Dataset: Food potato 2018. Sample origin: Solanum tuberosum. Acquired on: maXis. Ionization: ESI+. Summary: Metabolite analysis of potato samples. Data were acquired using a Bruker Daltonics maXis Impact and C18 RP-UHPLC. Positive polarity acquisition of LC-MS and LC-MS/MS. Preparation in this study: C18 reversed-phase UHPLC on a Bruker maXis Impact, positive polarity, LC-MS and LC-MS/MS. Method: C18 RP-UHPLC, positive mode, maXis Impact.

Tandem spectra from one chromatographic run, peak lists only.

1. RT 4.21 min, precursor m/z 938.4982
strong (>30%): 938.499
weak (<5%): 894.510 895.514 896.517

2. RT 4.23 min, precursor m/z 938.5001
strong (>30%): 938.500
medium (5-30%): 894.511
weak (<5%): 398.336 895.514 896.515

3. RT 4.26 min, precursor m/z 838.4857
strong (>30%): 838.484
weak (<5%): 86.097 129.097 136.069 185.162 199.108 201.082 201.119 295.162

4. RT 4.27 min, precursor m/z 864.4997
strong (>30%): 864.501
weak (<5%): 120.079 129.101 136.074 166.083 245.124 861.416 862.483

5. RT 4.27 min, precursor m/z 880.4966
strong (>30%): 880.494
weak (<5%): 129.099 203.088 831.364 877.821

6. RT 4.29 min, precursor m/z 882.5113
strong (>30%): 882.511
weak (<5%): 880.497

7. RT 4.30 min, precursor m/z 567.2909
strong (>30%): 145.046 191.176 209.186 227.197
medium (5-30%): 85.028 125.092 127.036 135.114 139.110 153.123 163.057 192.180 210.190 228.199

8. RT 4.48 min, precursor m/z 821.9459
strong (>30%): 120.079 185.161 229.115 258.107 276.131 357.171 375.182 455.247 455.752 504.783 522.251 584.333 763.405 821.949

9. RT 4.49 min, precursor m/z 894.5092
strong (>30%): 245.126 509.268 894.512
medium (5-30%): 116.071 120.077 166.084 173.125 185.162 213.156 217.131 265.148 314.203 344.192 510.270

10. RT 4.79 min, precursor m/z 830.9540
strong (>30%): 116.068 120.078 177.099 237.120
medium (5-30%): 86.095 129.099 136.073 178.103 187.141 205.094 229.151 234.141 265.115 306.140

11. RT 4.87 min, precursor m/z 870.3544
strong (>30%): 868.499
medium (5-30%): 116.069 120.079
weak (<5%): 86.095 136.071

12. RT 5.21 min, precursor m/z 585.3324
strong (>30%): 216.120 585.331
medium (5-30%): 123.115 159.061 176.089 202.105 217.122 242.136 298.192 324.216 371.213 558.013
